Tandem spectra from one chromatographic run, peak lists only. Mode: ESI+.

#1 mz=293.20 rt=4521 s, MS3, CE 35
(132.985; 6);(161.099; 5);(165.157; 5);(182.988; 4);(193.298; 19);(197.052; 7);(217.003; 7);(221.305; 17);(229.480; 4);(233.181; 4);(235.178; 29);(237.312; 17);(239.150; 15);(247.528; 7);(251.316; 16);(257.190; 27);(265.047; 20);(275.241; 100)

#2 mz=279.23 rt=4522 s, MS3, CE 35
(80.963; 6);(95.159; 6);(111.046; 8);(121.081; 8);(124.869; 10);(133.039; 11);(136.981; 6);(139.194; 6);(147.022; 14);(149.077; 10);(153.169; 7);(155.067; 10);(163.214; 6);(168.720; 6);(177.322; 6);(179.265; 17);(183.128; 24);(201.090; 7);(203.229; 18);(205.139; 7);(209.186; 14);(211.366; 8);(217.169; 10);(221.140; 73);(237.178; 22);(243.172; 100);(261.247; 44);(269.590; 14)

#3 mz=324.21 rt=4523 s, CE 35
(268.219; 100)

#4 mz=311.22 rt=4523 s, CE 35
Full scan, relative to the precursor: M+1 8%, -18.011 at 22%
(253.200; 6);(275.241; 15);(293.275; 100)

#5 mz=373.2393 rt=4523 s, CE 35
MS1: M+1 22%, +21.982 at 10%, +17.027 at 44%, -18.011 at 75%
(163.191; 5);(187.100; 5);(201.084; 5);(229.054; 13);(239.164; 5);(241.188; 5);(279.232; 22);(281.231; 12);(303.353; 10);(324.261; 4);(329.101; 6);(331.948; 5);(342.310; 7);(354.694; 19);(355.353; 100);(356.236; 8);(364.052; 6)

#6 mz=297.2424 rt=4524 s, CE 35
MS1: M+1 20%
(183.080; 4);(239.125; 8);(256.196; 5);(261.226; 9);(279.269; 100)

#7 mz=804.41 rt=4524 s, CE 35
(265.085; 6);(429.787; 7);(466.148; 6);(558.247; 100);(585.636; 7);(588.230; 10);(606.442; 10);(624.318; 9);(728.008; 6);(768.111; 16);(786.257; 71);(787.423; 15)

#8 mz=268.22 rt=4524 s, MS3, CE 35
(212.134; 100);(252.066; 8)

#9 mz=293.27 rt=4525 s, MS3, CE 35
(110.968; 6);(131.008; 12);(136.989; 7);(140.950; 6);(152.979; 9);(157.096; 10);(159.254; 16);(185.386; 4);(191.152; 23);(197.033; 12);(207.030; 20);(211.049; 6);(217.088; 8);(219.141; 41);(223.512; 4);(228.930; 5);(233.588; 17);(235.136; 38);(236.801; 15);(247.172; 17);(249.365; 9);(251.248; 40);(257.158; 29);(265.267; 31);(275.040; 100);(275.641; 24)

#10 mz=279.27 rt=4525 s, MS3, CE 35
(90.868; 8);(95.090; 22);(97.028; 7);(99.012; 8);(106.044; 9);(109.043; 14);(130.817; 5);(135.172; 19);(149.217; 7);(161.011; 4);(164.838; 12);(167.034; 7);(175.065; 5);(183.281; 30);(189.061; 13);(195.175; 4);(208.881; 7);(221.048; 74);(223.296; 9);(233.108; 9);(235.222; 10);(237.283; 72);(243.236; 62);(261.331; 100)

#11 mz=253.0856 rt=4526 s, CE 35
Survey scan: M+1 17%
(94.971; 4);(128.940; 8);(151.026; 100);(152.059; 13);(197.123; 8);(199.200; 7);(211.209; 5);(217.218; 17);(225.265; 12);(235.187; 59);(238.179; 22);(239.213; 5)

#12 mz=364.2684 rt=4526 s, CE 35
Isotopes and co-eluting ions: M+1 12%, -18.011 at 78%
(107.000; 11);(109.122; 16);(125.129; 12);(136.999; 14);(151.122; 6);(158.876; 14);(169.210; 12);(175.065; 29);(179.023; 19);(192.892; 18);(203.018; 36);(241.270; 8);(245.029; 7);(248.118; 5);(258.070; 7);(267.220; 9);(274.996; 15);(276.213; 5);(284.204; 11);(305.172; 74);(310.329; 10);(311.336; 5);(315.308; 7);(319.240; 40);(323.151; 5);(329.254; 12);(346.263; 100);(347.265; 90)

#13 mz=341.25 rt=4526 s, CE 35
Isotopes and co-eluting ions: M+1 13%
(305.197; 4);(323.342; 100)

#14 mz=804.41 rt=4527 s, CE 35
(339.327; 17);(448.106; 14);(466.371; 5);(536.123; 9);(540.510; 6);(557.725; 21);(558.401; 100);(588.159; 18);(606.049; 19);(624.264; 6);(640.719; 9);(711.867; 6);(760.458; 6);(768.301; 37);(784.458; 6);(786.355; 85)

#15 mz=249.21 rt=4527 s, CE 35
(116.890; 11);(172.979; 100);(175.057; 15);(221.092; 5);(230.971; 26)

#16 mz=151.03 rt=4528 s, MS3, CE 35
(71.691; 100)

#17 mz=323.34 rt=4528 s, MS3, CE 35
(120.756; 4);(130.907; 5);(135.155; 5);(140.753; 7);(149.180; 5);(154.949; 12);(163.202; 7);(169.038; 11);(171.182; 6);(177.196; 10);(183.078; 14);(185.034; 11);(189.145; 5);(197.148; 12);(205.057; 5);(217.225; 11);(245.371; 29);(247.356; 13);(257.245; 5);(281.319; 8);(287.204; 21);(305.325; 100)

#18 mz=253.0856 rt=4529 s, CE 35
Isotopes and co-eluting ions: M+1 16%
(129.030; 11);(151.023; 100);(151.846; 4);(169.012; 9);(179.004; 4);(190.945; 5);(197.078; 8);(206.262; 5);(207.141; 9);(217.129; 13);(225.047; 17);(226.151; 6);(235.118; 48);(238.094; 22)

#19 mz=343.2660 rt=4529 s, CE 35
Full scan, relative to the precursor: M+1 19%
(325.229; 100)

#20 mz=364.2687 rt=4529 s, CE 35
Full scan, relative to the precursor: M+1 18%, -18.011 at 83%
(104.967; 10);(109.065; 8);(110.942; 7);(122.872; 9);(126.933; 6);(134.994; 12);(155.116; 5);(162.963; 6);(165.135; 15);(175.023; 5);(190.974; 5);(211.017; 6);(225.115; 7);(273.100; 6);(274.344; 13);(277.281; 18);(279.051; 6);(292.111; 7);(293.183; 4);(304.359; 12);(305.201; 75);(319.162; 21);(328.064; 7);(329.301; 23);(346.151; 100);(347.217; 86)

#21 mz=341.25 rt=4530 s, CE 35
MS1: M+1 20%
(247.195; 4);(323.257; 100)

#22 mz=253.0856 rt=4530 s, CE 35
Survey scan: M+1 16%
(128.945; 17);(151.048; 100);(152.070; 38);(153.046; 7);(165.081; 4);(166.978; 7);(167.992; 4);(195.202; 9);(196.247; 5);(197.066; 6);(211.079; 5);(212.046; 13);(217.073; 14);(218.225; 5);(225.150; 8);(226.236; 6);(235.089; 52);(236.099; 43);(238.193; 19);(251.220; 5)

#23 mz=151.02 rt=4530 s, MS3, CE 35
(122.827; 100)

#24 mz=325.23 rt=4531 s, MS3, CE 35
(109.046; 12);(128.897; 5);(137.088; 4);(169.131; 6);(183.325; 7);(195.238; 4);(197.122; 9);(210.936; 8);(223.148; 5);(225.219; 8);(247.237; 27);(278.477; 4);(289.264; 4);(307.327; 100)

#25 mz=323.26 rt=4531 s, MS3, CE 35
(105.127; 8);(115.064; 7);(131.067; 7);(135.017; 8);(137.017; 16);(142.963; 10);(151.066; 14);(152.644; 7);(155.098; 6);(161.104; 10);(182.981; 32);(195.124; 14);(197.078; 28);(203.170; 10);(205.135; 11);(211.086; 13);(222.871; 9);(225.191; 14);(239.345; 9);(245.259; 38);(247.271; 44);(249.118; 8);(255.397; 14);(281.090; 10);(287.444; 18);(295.394; 27);(305.240; 100);(307.296; 13)

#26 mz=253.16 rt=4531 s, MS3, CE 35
(128.926; 100);(150.967; 74);(167.050; 10);(225.352; 7)

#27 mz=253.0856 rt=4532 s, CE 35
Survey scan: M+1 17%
(129.057; 5);(151.040; 100);(152.033; 13);(166.984; 5);(217.219; 21);(225.210; 17);(235.223; 46);(238.133; 19)

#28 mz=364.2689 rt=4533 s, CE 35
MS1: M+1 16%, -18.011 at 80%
(108.976; 4);(127.080; 7);(130.908; 5);(141.169; 6);(149.063; 9);(159.069; 18);(167.063; 16);(184.923; 5);(199.128; 11);(203.165; 9);(213.187; 5);(237.084; 12);(267.233; 6);(305.182; 73);(319.241; 4);(320.677; 8);(327.267; 5);(328.303; 14);(329.213; 15);(333.190; 11);(336.272; 11);(346.056; 100);(347.272; 61);(354.787; 7)

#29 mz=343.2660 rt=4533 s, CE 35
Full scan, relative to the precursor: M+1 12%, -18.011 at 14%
(325.253; 100)

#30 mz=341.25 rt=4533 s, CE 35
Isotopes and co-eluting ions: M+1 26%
(323.345; 100)

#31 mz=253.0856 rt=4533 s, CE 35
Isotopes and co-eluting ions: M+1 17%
(95.071; 5);(128.879; 6);(130.126; 4);(150.962; 100);(152.072; 45);(175.159; 10);(192.134; 6);(194.161; 10);(197.876; 9);(208.220; 5);(210.924; 6);(217.142; 11);(226.079; 4);(235.289; 35);(236.098; 41);(238.212; 8);(239.163; 4)

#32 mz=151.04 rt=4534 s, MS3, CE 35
(78.793; 25);(106.865; 23);(132.763; 100)

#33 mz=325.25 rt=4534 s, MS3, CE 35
(94.913; 9);(109.091; 5);(123.042; 5);(145.082; 5);(155.067; 4);(157.166; 6);(168.938; 13);(183.295; 7);(185.200; 14);(211.239; 17);(213.335; 4);(218.946; 5);(224.779; 6);(225.395; 18);(237.224; 4);(247.246; 45);(251.379; 5);(279.322; 9);(289.161; 11);(297.314; 5);(305.212; 6);(307.361; 100)

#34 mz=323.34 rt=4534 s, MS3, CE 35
(98.868; 6);(121.088; 14);(135.213; 19);(142.646; 4);(149.196; 6);(157.019; 5);(163.099; 13);(165.179; 6);(169.028; 33);(171.002; 6);(179.368; 7);(181.164; 6);(183.161; 4);(185.009; 15);(193.315; 4);(195.086; 8);(223.195; 6);(238.967; 6);(245.287; 30);(247.354; 35);(252.978; 5);(262.991; 6);(267.131; 10);(277.226; 5);(281.303; 6);(287.271; 6);(295.255; 4);(305.277; 100)

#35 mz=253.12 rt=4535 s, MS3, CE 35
(150.969; 100)

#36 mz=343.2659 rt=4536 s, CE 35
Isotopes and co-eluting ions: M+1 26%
(325.264; 100)

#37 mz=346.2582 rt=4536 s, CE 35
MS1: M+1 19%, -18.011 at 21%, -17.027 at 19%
(106.135; 4);(108.961; 4);(181.131; 4);(223.042; 13);(227.027; 10);(235.140; 6);(241.047; 7);(253.202; 15);(266.957; 4);(279.257; 15);(293.354; 16);(296.867; 9);(298.345; 100);(310.661; 17);(315.040; 7);(324.212; 7);(327.692; 10);(328.359; 62);(329.090; 13)

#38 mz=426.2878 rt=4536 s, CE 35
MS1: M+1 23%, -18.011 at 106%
(157.047; 6);(176.958; 16);(194.869; 5);(205.152; 9);(207.103; 9);(229.264; 5);(237.129; 11);(257.001; 17);(275.721; 8);(278.153; 19);(307.099; 7);(311.224; 5);(313.675; 26);(331.241; 7);(338.302; 7);(339.274; 20);(367.179; 5);(373.068; 8);(374.792; 6);(385.071; 10);(390.429; 45);(391.126; 6);(396.251; 6);(408.249; 100);(409.312; 12)

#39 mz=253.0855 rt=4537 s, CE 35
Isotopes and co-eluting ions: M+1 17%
(127.033; 4);(141.049; 6);(147.164; 4);(151.068; 100);(151.997; 25);(152.985; 8);(168.004; 5);(176.039; 4);(185.069; 10);(197.131; 8);(217.199; 11);(218.190; 5);(225.104; 19);(235.164; 28);(236.072; 48);(237.038; 4);(238.191; 16);(239.104; 13)

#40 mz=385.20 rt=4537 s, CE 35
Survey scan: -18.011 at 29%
(153.014; 6);(215.197; 12);(223.092; 6);(229.025; 7);(237.117; 4);(253.123; 11);(254.823; 11);(257.195; 11);(271.020; 5);(283.187; 13);(285.195; 8);(297.265; 30);(299.086; 6);(325.247; 20);(336.338; 11);(339.177; 19);(343.781; 34);(347.150; 32);(349.313; 5);(352.909; 6);(366.123; 6);(367.332; 100)

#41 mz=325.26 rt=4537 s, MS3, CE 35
(123.338; 4);(129.036; 8);(130.981; 4);(135.039; 5);(165.273; 6);(169.152; 8);(172.993; 5);(183.066; 9);(185.145; 8);(197.110; 8);(211.265; 11);(225.158; 12);(237.083; 4);(247.371; 30);(289.206; 4);(305.218; 4);(307.231; 100)

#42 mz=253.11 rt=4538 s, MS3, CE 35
(104.806; 35);(151.124; 100);(185.069; 42);(235.337; 21)

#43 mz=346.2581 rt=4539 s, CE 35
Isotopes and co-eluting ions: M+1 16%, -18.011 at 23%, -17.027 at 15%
(120.850; 10);(179.150; 4);(188.945; 5);(195.178; 9);(196.876; 5);(205.050; 5);(208.189; 9);(211.174; 11);(237.181; 5);(239.214; 8);(241.219; 17);(252.979; 6);(275.238; 29);(279.152; 5);(286.989; 9);(292.857; 28);(297.255; 11);(300.046; 8);(315.183; 24);(328.382; 100);(329.316; 24);(337.289; 6)

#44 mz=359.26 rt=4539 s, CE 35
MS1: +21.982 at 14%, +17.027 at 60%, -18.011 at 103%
(251.213; 23);(265.252; 10);(341.284; 100)

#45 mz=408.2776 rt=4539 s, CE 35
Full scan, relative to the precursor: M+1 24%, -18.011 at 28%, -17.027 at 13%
(200.919; 7);(265.126; 10);(267.154; 9);(309.085; 7);(313.126; 7);(319.062; 6);(323.219; 11);(337.321; 8);(341.167; 6);(345.193; 5);(348.398; 23);(349.251; 5);(355.062; 23);(359.390; 12);(362.191; 8);(372.339; 9);(380.214; 17);(385.195; 4);(390.378; 100);(391.191; 15)

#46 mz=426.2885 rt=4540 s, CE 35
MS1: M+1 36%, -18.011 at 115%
(173.854; 10);(176.916; 15);(180.063; 6);(190.871; 6);(195.040; 7);(212.090; 6);(229.207; 11);(253.232; 6);(281.235; 11);(287.259; 14);(297.164; 16);(300.373; 10);(319.379; 10);(333.023; 8);(337.022; 19);(338.386; 6);(354.167; 22);(366.348; 7);(377.047; 7);(385.132; 15);(390.209; 15);(391.342; 13);(395.056; 15);(396.350; 24);(407.375; 19);(408.241; 100);(421.206; 13);(424.787; 7)

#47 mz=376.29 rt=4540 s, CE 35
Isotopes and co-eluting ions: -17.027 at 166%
(133.072; 19);(165.087; 21);(171.117; 7);(179.204; 15);(189.036; 8);(195.072; 7);(212.987; 16);(226.746; 8);(247.197; 9);(249.059; 14);(254.961; 22);(267.269; 14);(270.984; 18);(285.139; 7);(290.927; 21);(291.806; 18);(300.367; 12);(304.280; 21);(313.184; 7);(315.908; 7);(326.222; 7);(327.175; 38);(330.320; 13);(334.241; 10);(341.228; 45);(352.315; 7);(358.296; 68);(359.097; 100)

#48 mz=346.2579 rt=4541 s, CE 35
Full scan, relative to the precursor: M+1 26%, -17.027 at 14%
(107.029; 5);(127.859; 6);(132.097; 9);(150.893; 9);(170.150; 12);(175.022; 5);(197.221; 15);(201.011; 10);(207.214; 16);(211.183; 10);(219.168; 8);(223.164; 30);(225.058; 5);(239.237; 7);(241.242; 19);(247.049; 7);(255.303; 13);(257.045; 11);(293.350; 72);(304.945; 8);(310.820; 64);(315.071; 14);(328.204; 100);(329.126; 85);(337.058; 9)

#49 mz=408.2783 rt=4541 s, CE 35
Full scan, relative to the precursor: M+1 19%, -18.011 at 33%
(143.160; 5);(147.158; 8);(168.207; 4);(199.186; 9);(227.136; 5);(256.980; 5);(259.177; 6);(279.147; 7);(295.330; 5);(306.145; 13);(317.147; 7);(324.884; 8);(337.201; 8);(338.127; 6);(341.147; 17);(351.655; 6);(355.190; 47);(366.942; 8);(370.151; 7);(390.370; 100);(391.197; 32)

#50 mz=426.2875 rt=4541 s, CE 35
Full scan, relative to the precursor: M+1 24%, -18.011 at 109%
(135.102; 21);(173.001; 45);(181.997; 51);(202.969; 94);(239.125; 40);(241.193; 16);(245.193; 100);(259.232; 38);(279.978; 39);(291.934; 15);(300.289; 10);(321.126; 26);(324.288; 12);(325.069; 16);(332.269; 24);(341.281; 10);(351.246; 29);(358.027; 30);(367.376; 17);(377.198; 36);(379.660; 22);(381.366; 16);(389.716; 24);(396.422; 17);(397.032; 53);(407.779; 58)

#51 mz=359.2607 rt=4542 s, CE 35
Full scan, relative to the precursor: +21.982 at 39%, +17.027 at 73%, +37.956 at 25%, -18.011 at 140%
(251.290; 35);(265.087; 7);(295.808; 4);(323.293; 9);(341.309; 100)

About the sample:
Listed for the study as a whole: food metagenome, blank sample
Mass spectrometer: LTQ-FT (Thermo Fisher Scientific)
Run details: organism: food metagenome; food: Yogurt
Title: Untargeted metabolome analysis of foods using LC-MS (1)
